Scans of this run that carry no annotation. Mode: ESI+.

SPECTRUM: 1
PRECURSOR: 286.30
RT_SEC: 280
Mass      Rel. Int.
-------------------
216.09    5
226.17    7
238.03    5
244.66    5
247.15    6
255.17    5
268.30    8
284.33    10
285.92    7
286.31    100

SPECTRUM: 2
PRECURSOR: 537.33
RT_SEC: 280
Mass      Rel. Int.
-------------------
199.09    4
245.11    4
271.16    4
287.14    4
336.93    4
376.20    4
391.71    5
445.30    4
535.33    5
537.34    100

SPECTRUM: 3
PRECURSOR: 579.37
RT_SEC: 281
Mass      Rel. Int.
-------------------
159.06    1
226.95    1
287.14    1
331.19    2
573.06    1
575.42    2
576.42    4
577.28    1
577.36    6
579.39    100

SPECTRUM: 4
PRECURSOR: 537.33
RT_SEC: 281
Mass      Rel. Int.
-------------------
184.07    4
205.12    4
249.72    4
397.18    4
425.22    7
438.22    4
477.14    5
535.33    20
535.36    17
537.34    100

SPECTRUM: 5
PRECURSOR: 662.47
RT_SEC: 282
Mass      Rel. Int.
-------------------
135.12    80
155.07    100
226.94    88
236.16    81
345.21    86
439.20    90
470.74    88
473.74    98
579.90    76
634.70    95

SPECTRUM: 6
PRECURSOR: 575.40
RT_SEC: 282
Mass      Rel. Int.
-------------------
111.04    23
133.09    21
176.12    19
247.21    34
290.22    20
291.24    30
335.29    26
512.64    24
573.40    30
575.41    100

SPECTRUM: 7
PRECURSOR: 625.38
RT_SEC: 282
Mass      Rel. Int.
-------------------
156.08    2
391.19    3
478.23    3
479.29    3
581.36    3
587.73    2
622.40    2
623.13    2
623.41    53
625.39    100

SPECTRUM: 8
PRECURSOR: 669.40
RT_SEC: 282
Mass      Rel. Int.
-------------------
226.95    6
401.29    6
422.75    7
447.25    6
493.22    8
515.90    7
562.27    7
589.41    7
667.44    95
669.42    100

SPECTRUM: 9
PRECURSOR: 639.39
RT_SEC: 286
Mass      Rel. Int.
-------------------
272.16    4
319.13    4
365.08    4
482.22    4
552.23    4
637.35    4
637.39    6
639.25    10
639.41    100
639.77    4

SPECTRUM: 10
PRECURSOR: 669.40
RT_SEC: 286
Mass      Rel. Int.
-------------------
238.72    3
314.12    2
360.19    2
465.83    2
652.90    2
665.70    2
667.44    38
669.25    3
669.42    100
669.78    2

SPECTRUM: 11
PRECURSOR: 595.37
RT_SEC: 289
Mass      Rel. Int.
-------------------
171.06    3
327.63    3
370.30    3
504.24    4
553.28    8
579.72    3
590.86    3
593.36    6
595.24    5
595.38    100

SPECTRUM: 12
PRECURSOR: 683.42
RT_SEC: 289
Mass      Rel. Int.
-------------------
132.99    5
374.31    9
483.25    5
526.10    5
605.12    5
632.71    5
680.45    8
681.42    20
683.31    5
683.43    100

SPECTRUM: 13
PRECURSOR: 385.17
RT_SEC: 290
Mass      Rel. Int.
-------------------
258.11    8
270.14    8
273.03    11
276.12    9
294.08    8
307.24    8
308.91    11
317.17    7
385.18    100
385.29    10

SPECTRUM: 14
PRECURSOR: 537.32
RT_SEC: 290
Mass      Rel. Int.
-------------------
186.10    7
318.22    6
333.23    6
334.99    6
417.23    5
432.67    5
494.64    5
535.36    45
535.77    7
537.34    100

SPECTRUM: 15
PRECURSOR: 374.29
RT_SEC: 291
Mass      Rel. Int.
-------------------
259.20    4
293.69    5
295.21    4
346.85    5
348.87    4
371.15    4
372.14    4
372.38    4
374.17    4
374.30    100

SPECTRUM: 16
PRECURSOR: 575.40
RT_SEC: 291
Mass      Rel. Int.
-------------------
194.29    7
209.13    8
224.24    8
269.08    8
275.23    8
420.84    8
465.24    8
557.40    12
559.39    9
575.41    100

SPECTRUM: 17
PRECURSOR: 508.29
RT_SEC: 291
Mass      Rel. Int.
-------------------
221.94    13
243.60    14
332.68    14
339.29    13
371.16    14
393.25    15
419.14    14
466.15    23
501.29    14
508.30    100

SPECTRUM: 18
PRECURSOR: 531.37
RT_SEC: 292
Mass      Rel. Int.
-------------------
130.41    9
177.11    9
211.13    8
263.13    10
375.31    8
385.17    15
405.25    8
495.30    8
528.30    9
531.38    100

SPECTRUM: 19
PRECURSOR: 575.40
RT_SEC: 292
Mass      Rel. Int.
-------------------
158.96    13
291.23    14
458.86    13
465.25    20
483.25    13
559.38    18
573.38    18
573.41    22
575.15    13
575.41    100

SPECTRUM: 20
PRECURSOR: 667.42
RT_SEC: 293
Mass      Rel. Int.
-------------------
226.96    16
261.15    11
317.21    14
374.30    16
449.41    10
553.30    20
664.47    15
664.95    10
665.44    15
667.44    100

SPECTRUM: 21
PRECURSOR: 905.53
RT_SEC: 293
Mass      Rel. Int.
-------------------
162.05    9
163.12    9
250.99    9
740.35    9
768.77    9
820.48    9
825.72    9
846.53    9
903.56    16
905.56    100

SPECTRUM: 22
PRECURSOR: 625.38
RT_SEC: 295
Mass      Rel. Int.
-------------------
158.97    5
216.12    6
240.89    5
288.92    6
371.17    5
424.89    5
447.91    5
622.31    8
623.41    67
625.39    100

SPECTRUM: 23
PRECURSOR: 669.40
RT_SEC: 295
Mass      Rel. Int.
-------------------
226.96    9
260.10    9
279.21    9
440.24    9
536.24    13
667.27    11
667.44    49
669.12    10
669.29    16
669.42    100

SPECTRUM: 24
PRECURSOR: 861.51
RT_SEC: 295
Mass      Rel. Int.
-------------------
226.95    9
288.93    9
357.10    10
556.83    8
596.81    9
716.39    10
752.74    9
817.93    9
859.54    36
861.53    100

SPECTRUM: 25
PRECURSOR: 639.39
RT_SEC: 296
Mass      Rel. Int.
-------------------
220.94    4
419.29    3
474.57    4
531.70    4
585.29    3
617.49    3
637.30    3
637.43    45
639.27    4
639.41    100

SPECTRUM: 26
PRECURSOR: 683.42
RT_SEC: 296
Mass      Rel. Int.
-------------------
220.93    8
245.22    7
358.13    8
456.14    7
534.96    7
535.34    7
623.25    7
679.48    19
681.45    80
683.43    100

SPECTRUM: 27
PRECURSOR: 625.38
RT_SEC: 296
Mass      Rel. Int.
-------------------
182.10    5
226.95    5
298.88    5
300.91    5
385.18    5
524.17    5
566.21    5
622.71    5
623.41    24
625.39    100

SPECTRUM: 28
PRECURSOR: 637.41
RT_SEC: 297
Mass      Rel. Int.
-------------------
155.07    6
226.95    13
297.16    5
367.23    6
399.71    5
430.91    7
616.06    4
616.55    5
635.41    7
637.43    100

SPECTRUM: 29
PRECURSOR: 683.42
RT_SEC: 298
Mass      Rel. Int.
-------------------
226.95    11
283.91    7
374.29    11
385.24    8
528.85    7
640.39    8
679.92    8
681.45    45
683.28    8
683.44    100

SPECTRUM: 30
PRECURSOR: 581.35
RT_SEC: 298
Mass      Rel. Int.
-------------------
193.02    10
200.11    8
215.10    7
372.23    9
436.80    8
442.86    7
489.25    8
568.06    8
579.39    58
581.36    100

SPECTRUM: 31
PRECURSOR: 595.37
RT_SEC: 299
Mass      Rel. Int.
-------------------
127.03    5
226.95    5
426.63    4
549.81    5
590.98    4
593.25    5
593.40    53
595.24    4
595.38    100
595.48    4

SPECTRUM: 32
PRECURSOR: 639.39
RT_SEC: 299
Mass      Rel. Int.
-------------------
176.33    6
237.91    5
372.61    5
411.92    5
453.52    5
522.17    5
606.89    5
637.43    49
639.41    100
639.51    10

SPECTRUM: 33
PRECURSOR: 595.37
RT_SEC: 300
Mass      Rel. Int.
-------------------
264.13    3
374.26    4
509.26    4
529.12    4
553.23    4
592.88    3
593.27    4
593.40    34
595.25    7
595.38    100

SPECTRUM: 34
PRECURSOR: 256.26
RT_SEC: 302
Mass      Rel. Int.
-------------------
134.94    4
137.13    3
149.13    3
153.13    3
178.95    3
179.07    3
192.14    3
196.95    3
202.13    3
256.26    100

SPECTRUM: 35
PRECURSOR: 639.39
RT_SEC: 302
Mass      Rel. Int.
-------------------
188.55    6
288.93    5
311.93    5
336.87    7
338.24    5
410.86    5
575.20    5
636.24    5
637.43    27
639.41    100

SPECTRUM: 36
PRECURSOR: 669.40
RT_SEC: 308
Mass      Rel. Int.
-------------------
46.44     8
148.08    6
161.09    6
230.94    8
288.92    7
333.15    7
531.86    7
667.29    8
669.13    7
669.42    100

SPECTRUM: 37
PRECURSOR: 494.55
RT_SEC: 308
Mass      Rel. Int.
-------------------
174.95    8
227.11    8
252.99    7
399.59    9
417.07    7
452.20    9
462.26    8
491.26    7
494.31    12
494.57    100

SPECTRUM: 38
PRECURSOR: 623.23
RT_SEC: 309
Mass      Rel. Int.
-------------------
477.22    15
491.21    13
492.21    7
492.26    8
493.22    6
536.24    18
537.24    16
564.24    6
623.25    100
623.41    17

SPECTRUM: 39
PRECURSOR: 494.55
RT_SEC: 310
Mass      Rel. Int.
-------------------
147.08    7
175.35    8
220.93    7
226.95    14
242.29    7
270.31    11
288.92    14
309.88    7
494.32    11
494.56    100

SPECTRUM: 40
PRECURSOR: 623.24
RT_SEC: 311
Mass      Rel. Int.
-------------------
477.22    7
491.20    24
492.21    7
501.23    5
536.24    20
537.25    10
563.23    7
564.23    4
623.25    100
623.41    5

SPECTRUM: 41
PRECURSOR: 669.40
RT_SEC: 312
Mass      Rel. Int.
-------------------
197.04    10
223.08    10
279.04    10
329.49    11
361.23    10
518.21    11
577.80    11
667.40    13
667.42    12
669.42    100

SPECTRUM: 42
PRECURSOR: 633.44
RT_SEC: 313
Mass      Rel. Int.
-------------------
142.83    13
177.12    9
238.11    9
329.12    8
353.27    8
362.92    14
430.92    9
619.55    9
631.42    11
633.46    100

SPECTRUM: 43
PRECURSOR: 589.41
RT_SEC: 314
Mass      Rel. Int.
-------------------
202.12    6
210.06    5
239.03    6
288.93    6
311.26    6
325.24    5
334.27    6
476.61    6
523.31    6
589.43    100

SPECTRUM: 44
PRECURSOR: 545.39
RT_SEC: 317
Mass      Rel. Int.
-------------------
307.73    7
323.16    8
333.25    7
375.33    7
519.03    7
521.30    8
524.28    7
529.23    7
542.24    8
545.40    100

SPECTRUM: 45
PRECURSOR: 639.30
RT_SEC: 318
Mass      Rel. Int.
-------------------
480.24    7
507.28    8
552.27    22
553.27    10
565.28    9
579.30    10
581.31    6
637.30    7
639.32    100
639.41    42

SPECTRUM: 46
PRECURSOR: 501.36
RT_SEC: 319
Mass      Rel. Int.
-------------------
158.96    7
186.62    9
226.95    18
362.92    12
368.90    8
426.15    8
448.74    8
498.29    8
501.27    9
501.38    100

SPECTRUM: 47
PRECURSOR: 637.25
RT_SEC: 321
Mass      Rel. Int.
-------------------
362.93    13
460.22    14
477.22    12
491.21    34
492.21    19
502.23    25
536.24    51
537.24    19
637.27    100
637.43    14

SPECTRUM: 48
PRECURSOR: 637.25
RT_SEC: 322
Mass      Rel. Int.
-------------------
226.95    19
450.32    9
491.21    17
491.26    10
492.21    16
493.26    12
536.24    25
537.24    10
563.23    13
637.26    100

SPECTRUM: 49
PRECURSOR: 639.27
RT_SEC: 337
Mass      Rel. Int.
-------------------
451.21    5
452.21    5
493.26    4
503.24    5
538.26    9
539.25    4
565.24    7
566.25    3
639.28    100
639.41    13

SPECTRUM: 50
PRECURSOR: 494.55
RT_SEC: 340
Mass      Rel. Int.
-------------------
176.63    3
226.95    3
242.28    3
266.13    3
288.93    4
330.12    3
432.67    2
442.19    3
494.56    100
494.82    3

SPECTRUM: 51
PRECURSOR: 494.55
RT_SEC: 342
Mass      Rel. Int.
-------------------
226.96    6
242.25    6
288.86    6
288.92    11
408.29    5
414.27    6
419.08    6
445.53    5
479.25    6
494.57    100

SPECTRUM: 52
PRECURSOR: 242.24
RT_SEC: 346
Mass      Rel. Int.
-------------------
141.13    9
159.03    8
162.98    18
179.40    8
180.99    9
182.65    9
194.06    9
242.14    8
242.25    100
242.28    11

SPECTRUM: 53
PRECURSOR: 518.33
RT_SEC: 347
Mass      Rel. Int.
-------------------
373.21    7
395.22    12
395.72    8
515.39    13
515.87    8
516.35    12
516.38    8
516.40    9
518.02    8
518.34    100

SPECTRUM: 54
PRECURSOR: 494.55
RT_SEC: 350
Mass      Rel. Int.
-------------------
144.08    2
173.35    2
226.95    3
271.32    2
288.92    5
303.15    3
376.25    3
455.14    3
486.53    2
494.57    100

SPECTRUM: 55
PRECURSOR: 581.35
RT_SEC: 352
Mass      Rel. Int.
-------------------
112.05    10
158.97    8
249.04    10
273.05    7
287.15    9
408.88    7
542.75    10
548.34    9
564.66    11
581.37    100

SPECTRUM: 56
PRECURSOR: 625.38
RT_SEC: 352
Mass      Rel. Int.
-------------------
251.21    10
352.90    9
357.14    8
536.23    9
549.25    9
582.65    9
605.28    10
623.25    11
625.13    8
625.39    100

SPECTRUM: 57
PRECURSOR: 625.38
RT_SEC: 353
Mass      Rel. Int.
-------------------
173.15    6
206.40    6
288.92    18
297.27    5
336.93    6
362.93    9
444.72    7
623.25    7
623.29    11
625.39    100

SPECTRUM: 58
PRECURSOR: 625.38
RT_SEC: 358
Mass      Rel. Int.
-------------------
214.13    5
424.90    7
466.91    4
540.38    4
601.20    5
605.68    4
623.28    7
623.39    6
625.30    7
625.39    100

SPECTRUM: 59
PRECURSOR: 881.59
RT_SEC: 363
Mass      Rel. Int.
-------------------
135.12    8
226.95    14
346.23    8
362.93    8
511.94    8
539.34    8
575.75    9
782.23    10
862.46    8
881.61    100

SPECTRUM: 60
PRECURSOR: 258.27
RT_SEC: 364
Mass      Rel. Int.
-------------------
142.12    7
170.46    8
179.00    8
203.11    7
209.92    7
215.14    7
234.60    7
256.26    14
256.30    16
258.28    100

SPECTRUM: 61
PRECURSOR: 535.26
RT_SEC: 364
Mass      Rel. Int.
-------------------
320.73    6
434.20    8
434.25    11
435.25    15
447.22    18
506.23    11
507.27    15
508.28    15
533.25    7
535.27    100

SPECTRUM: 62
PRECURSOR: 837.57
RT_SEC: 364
Mass      Rel. Int.
-------------------
146.59    9
221.91    10
226.95    36
268.13    11
432.92    10
446.13    11
557.33    12
566.89    15
702.88    10
837.58    100

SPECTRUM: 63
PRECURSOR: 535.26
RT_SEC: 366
Mass      Rel. Int.
-------------------
434.24    5
435.25    10
447.22    9
448.22    5
461.23    3
507.28    6
508.29    4
532.39    3
533.26    3
535.27    100

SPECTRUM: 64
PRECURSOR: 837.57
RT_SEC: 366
Mass      Rel. Int.
-------------------
158.96    9
226.95    21
362.93    9
430.91    13
566.89    11
696.87    8
701.16    8
761.42    10
834.33    8
837.59    100

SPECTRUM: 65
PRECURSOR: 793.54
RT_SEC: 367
Mass      Rel. Int.
-------------------
208.15    7
222.02    7
226.95    11
409.39    7
455.26    7
606.52    7
685.97    7
790.54    11
793.45    13
793.56    100

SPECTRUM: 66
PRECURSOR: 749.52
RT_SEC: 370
Mass      Rel. Int.
-------------------
165.16    7
200.95    14
226.95    11
312.14    7
323.01    7
494.57    8
745.51    8
746.51    15
747.52    8
749.54    100

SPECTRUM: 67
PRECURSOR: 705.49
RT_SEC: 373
Mass      Rel. Int.
-------------------
158.96    13
226.95    52
325.23    9
362.92    13
430.92    28
701.48    18
702.46    11
702.49    27
703.49    13
705.51    100

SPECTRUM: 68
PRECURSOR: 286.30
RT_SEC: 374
Mass      Rel. Int.
-------------------
90.51     6
123.77    4
128.08    4
128.61    5
132.52    4
220.94    6
268.31    5
269.30    5
284.30    23
286.31    100

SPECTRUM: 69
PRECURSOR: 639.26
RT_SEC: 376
Mass      Rel. Int.
-------------------
421.24    10
465.23    7
466.24    7
535.27    9
536.29    6
537.24    6
552.27    11
553.27    6
639.28    100
639.40    8

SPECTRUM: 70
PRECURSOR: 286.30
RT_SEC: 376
Mass      Rel. Int.
-------------------
102.00    6
104.19    5
122.10    6
125.10    6
131.82    8
216.92    6
265.44    7
267.20    6
284.29    7
286.31    100

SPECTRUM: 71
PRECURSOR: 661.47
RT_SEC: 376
Mass      Rel. Int.
-------------------
247.21    10
498.19    9
535.27    15
536.27    9
657.45    12
658.38    10
658.46    13
659.47    14
661.26    15
661.49    100

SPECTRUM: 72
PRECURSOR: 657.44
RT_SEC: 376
Mass      Rel. Int.
-------------------
226.95    15
240.70    17
300.22    14
394.81    13
423.28    13
535.27    22
654.30    23
655.30    23
657.37    18
657.45    100

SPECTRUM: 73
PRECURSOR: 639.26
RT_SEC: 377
Mass      Rel. Int.
-------------------
451.21    14
465.23    11
503.24    13
508.28    14
535.28    15
536.27    12
551.26    10
552.27    17
621.27    9
639.28    100

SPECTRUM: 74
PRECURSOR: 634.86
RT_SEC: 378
Mass      Rel. Int.
-------------------
158.96    50
226.95    66
362.93    100
422.24    33
430.92    50
465.21    42
498.91    34
507.28    42
552.28    39
634.48    40

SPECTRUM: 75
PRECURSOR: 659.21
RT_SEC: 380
Mass      Rel. Int.
-------------------
226.95    15
362.92    13
535.27    13
572.21    15
599.22    17
641.23    15
657.37    15
657.45    44
659.23    100
659.47    52

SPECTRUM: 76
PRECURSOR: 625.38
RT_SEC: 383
Mass      Rel. Int.
-------------------
48.15     7
158.97    6
196.03    6
362.92    5
490.93    5
503.31    6
513.73    5
573.89    6
625.29    5
625.39    100

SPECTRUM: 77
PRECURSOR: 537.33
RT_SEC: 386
Mass      Rel. Int.
-------------------
147.11    7
158.97    9
174.95    6
287.15    12
321.62    7
371.19    7
482.19    7
507.27    8
513.33    8
537.34    100

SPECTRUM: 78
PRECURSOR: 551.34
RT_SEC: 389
Mass      Rel. Int.
-------------------
161.11    5
162.93    5
200.95    5
223.13    6
303.16    6
447.24    5
465.24    8
480.34    7
551.24    6
551.35    100

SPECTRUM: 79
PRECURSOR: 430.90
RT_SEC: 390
Mass      Rel. Int.
-------------------
90.69     7
90.98     9
158.96    11
201.11    7
226.95    100
227.13    7
304.87    7
362.93    10
409.26    7
429.30    10

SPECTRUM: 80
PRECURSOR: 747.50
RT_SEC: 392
Mass      Rel. Int.
-------------------
226.95    20
266.95    7
385.18    6
496.83    7
574.21    6
684.09    6
716.37    6
744.52    7
747.52    100
747.84    8

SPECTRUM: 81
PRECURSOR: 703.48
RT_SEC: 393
Mass      Rel. Int.
-------------------
226.95    11
227.95    7
362.93    8
363.94    9
430.91    33
498.90    8
634.87    6
701.40    7
703.19    11
703.50    100

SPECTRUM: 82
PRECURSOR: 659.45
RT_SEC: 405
Mass      Rel. Int.
-------------------
158.96    3
263.12    3
320.87    3
336.26    2
388.86    5
456.84    6
524.82    2
628.88    3
657.38    5
659.47    100

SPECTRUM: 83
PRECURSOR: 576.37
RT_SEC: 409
Mass      Rel. Int.
-------------------
226.95    11
227.95    6
308.90    6
507.79    8
565.39    10
565.90    7
573.34    6
573.92    10
574.37    7
576.38    100

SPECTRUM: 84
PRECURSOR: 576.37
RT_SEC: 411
Mass      Rel. Int.
-------------------
306.89    7
439.14    7
507.13    7
565.38    8
573.40    14
573.43    9
573.53    8
573.90    14
574.42    17
576.38    100

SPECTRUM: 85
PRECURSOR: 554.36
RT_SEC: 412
Mass      Rel. Int.
-------------------
298.17    3
430.91    3
518.35    3
551.35    13
551.90    5
552.36    4
552.39    4
552.61    5
554.30    3
554.37    100

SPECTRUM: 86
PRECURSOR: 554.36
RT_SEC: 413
Mass      Rel. Int.
-------------------
107.05    2
173.09    3
254.15    3
300.22    3
363.18    3
543.88    3
551.35    22
551.90    5
552.36    13
554.37    100

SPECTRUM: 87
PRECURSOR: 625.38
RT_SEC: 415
Mass      Rel. Int.
-------------------
68.96     6
71.77     6
226.95    8
357.18    6
425.01    6
513.77    6
527.74    6
578.97    7
623.05    6
625.39    100

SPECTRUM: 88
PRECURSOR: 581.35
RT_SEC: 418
Mass      Rel. Int.
-------------------
94.21     9
156.08    8
226.95    18
313.85    8
378.91    9
443.82    10
558.26    8
562.35    10
564.59    8
581.37    100

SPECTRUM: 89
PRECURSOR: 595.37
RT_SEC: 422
Mass      Rel. Int.
-------------------
158.97    7
184.89    6
253.88    6
372.16    6
374.92    6
384.53    7
386.27    7
509.27    7
592.39    6
595.38    100

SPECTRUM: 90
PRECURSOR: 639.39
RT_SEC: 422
Mass      Rel. Int.
-------------------
62.45     9
158.97    11
226.95    11
238.26    10
368.20    14
372.16    11
437.18    12
550.25    10
553.29    11
639.41    100

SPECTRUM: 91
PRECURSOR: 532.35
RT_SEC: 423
Mass      Rel. Int.
-------------------
226.95    4
232.13    3
233.13    3
336.26    4
465.21    3
521.36    3
522.39    3
529.89    4
530.38    4
532.36    100

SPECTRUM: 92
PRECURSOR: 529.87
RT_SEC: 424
Mass      Rel. Int.
-------------------
107.96    45
175.13    45
226.95    100
247.85    41
332.17    44
395.72    40
521.36    41
521.85    52
526.83    48
527.44    54

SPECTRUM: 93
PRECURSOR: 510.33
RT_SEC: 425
Mass      Rel. Int.
-------------------
226.95    3
306.89    2
308.89    3
371.15    3
442.87    3
499.85    2
508.35    3
508.58    16
510.34    100
510.56    3

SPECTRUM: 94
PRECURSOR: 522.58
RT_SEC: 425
Mass      Rel. Int.
-------------------
184.89    18
252.87    17
271.31    11
320.86    12
369.87    11
428.97    10
438.39    11
520.38    12
522.31    11
522.59    100

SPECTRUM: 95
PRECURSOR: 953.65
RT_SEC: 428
Mass      Rel. Int.
-------------------
130.28    7
226.95    10
362.92    7
456.83    7
506.30    7
646.83    7
677.80    7
950.70    10
953.58    8
953.68    100

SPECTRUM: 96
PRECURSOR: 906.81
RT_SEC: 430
Mass      Rel. Int.
-------------------
158.96    20
226.95    100
294.94    31
362.93    21
402.86    16
498.90    24
598.84    14
634.87    26
770.84    15
903.58    14

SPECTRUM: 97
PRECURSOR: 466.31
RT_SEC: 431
Mass      Rel. Int.
-------------------
226.95    6
261.92    5
331.19    6
426.18    6
433.76    6
463.30    8
466.05    7
466.32    100
466.49    7
466.53    13

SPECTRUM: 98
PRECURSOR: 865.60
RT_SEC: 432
Mass      Rel. Int.
-------------------
226.95    5
320.87    9
474.89    4
498.90    3
566.89    7
592.80    5
660.95    4
665.11    3
786.43    3
865.62    100

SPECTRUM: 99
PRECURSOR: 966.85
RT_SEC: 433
Mass      Rel. Int.
-------------------
226.95    25
362.92    9
447.92    8
492.34    11
494.57    100
495.30    33
495.57    53
496.30    14
634.87    10
966.86    20

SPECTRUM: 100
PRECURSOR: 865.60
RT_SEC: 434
Mass      Rel. Int.
-------------------
158.99    4
226.95    19
270.99    6
320.87    8
330.23    4
566.89    6
598.84    4
660.80    5
817.79    4
865.62    100

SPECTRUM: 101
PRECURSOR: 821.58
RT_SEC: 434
Mass      Rel. Int.
-------------------
226.95    11
308.88    5
349.21    6
525.49    6
540.38    8
613.99    6
621.28    6
711.78    6
819.56    9
821.60    100

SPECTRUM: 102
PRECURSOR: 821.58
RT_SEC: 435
Mass      Rel. Int.
-------------------
46.66     3
158.97    4
200.94    5
226.95    4
447.91    3
506.70    3
625.75    4
801.14    3
820.02    3
821.59    100

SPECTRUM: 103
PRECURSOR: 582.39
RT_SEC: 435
Mass      Rel. Int.
-------------------
226.95    14
242.92    9
252.08    10
267.96    11
442.88    14
445.98    10
548.36    10
548.84    12
579.33    11
582.40    100

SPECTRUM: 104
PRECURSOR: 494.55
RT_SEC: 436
Mass      Rel. Int.
-------------------
184.89    1
226.95    4
270.31    1
271.32    1
359.11    1
362.92    1
381.30    1
482.29    1
494.57    100
494.79    1

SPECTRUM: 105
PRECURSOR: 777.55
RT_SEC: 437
Mass      Rel. Int.
-------------------
148.94    5
226.95    7
262.89    5
311.26    5
350.18    5
361.21    5
362.93    7
472.92    5
507.15    7
777.57    100

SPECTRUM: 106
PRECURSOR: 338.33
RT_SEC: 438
Mass      Rel. Int.
-------------------
97.10     5
111.12    4
135.12    4
209.19    6
240.24    4
268.26    8
303.30    13
321.31    33
322.32    6
338.34    100

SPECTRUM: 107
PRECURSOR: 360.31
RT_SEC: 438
Mass      Rel. Int.
-------------------
107.08    9
158.96    32
170.92    7
222.11    7
226.95    38
281.10    8
321.22    9
358.23    8
360.32    100
360.44    8

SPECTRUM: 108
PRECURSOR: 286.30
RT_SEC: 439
Mass      Rel. Int.
-------------------
266.29    3
284.30    100
286.31    15

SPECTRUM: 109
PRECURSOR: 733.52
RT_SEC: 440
Mass      Rel. Int.
-------------------
158.96    5
226.95    8
227.95    4
430.91    7
469.18    3
578.71    3
667.12    3
694.90    4
730.45    3
733.54    100

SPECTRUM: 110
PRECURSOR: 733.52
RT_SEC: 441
Mass      Rel. Int.
-------------------
226.95    11
329.24    4
362.93    4
393.29    4
461.77    3
494.57    5
522.60    3
567.91    4
664.95    3
733.54    100

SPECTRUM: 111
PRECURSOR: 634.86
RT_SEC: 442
Mass      Rel. Int.
-------------------
158.96    14
159.56    11
226.95    100
294.95    14
362.93    39
430.91    40
434.25    12
498.91    25
632.45    14
634.46    14

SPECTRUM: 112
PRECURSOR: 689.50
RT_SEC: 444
Mass      Rel. Int.
-------------------
226.95    8
302.21    2
332.85    2
381.30    2
534.20    2
613.77    2
676.84    2
685.20    3
685.58    2
689.52    100

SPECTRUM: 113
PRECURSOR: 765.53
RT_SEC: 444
Mass      Rel. Int.
-------------------
158.96    15
215.09    10
362.93    11
374.99    10
430.91    13
498.90    13
566.89    11
762.52    13
763.53    17
765.55    100

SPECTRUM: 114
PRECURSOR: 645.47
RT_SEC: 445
Mass      Rel. Int.
-------------------
226.95    6
227.96    4
442.88    5
515.90    5
576.38    4
642.41    4
642.92    7
643.47    6
645.49    100
645.59    7

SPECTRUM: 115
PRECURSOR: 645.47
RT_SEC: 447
Mass      Rel. Int.
-------------------
226.95    11
306.90    4
362.93    3
378.90    4
442.87    4
642.42    4
643.93    4
645.49    100
645.58    4
645.67    3

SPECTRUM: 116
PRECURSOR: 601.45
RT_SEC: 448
Mass      Rel. Int.
-------------------
226.19    3
226.95    16
284.81    3
362.93    14
430.92    4
598.39    7
598.89    7
599.92    3
601.28    4
601.46    100

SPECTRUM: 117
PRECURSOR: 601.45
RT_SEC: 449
Mass      Rel. Int.
-------------------
226.95    17
294.94    5
362.92    10
367.28    4
430.92    7
465.21    4
598.89    7
599.36    5
599.40    6
601.47    100

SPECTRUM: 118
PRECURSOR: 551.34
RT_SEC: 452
Mass      Rel. Int.
-------------------
270.29    8
508.33    13
509.31    30
510.32    14
548.33    9
548.84    14
549.33    14
551.36    100
551.59    12
551.62    13

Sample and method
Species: Cyanobacteria
Instrument: maXis
Preparation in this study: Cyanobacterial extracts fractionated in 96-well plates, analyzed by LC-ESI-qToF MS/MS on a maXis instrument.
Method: LC-ESI-qToF MS/MS, maXis
Data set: Cyanobacteria
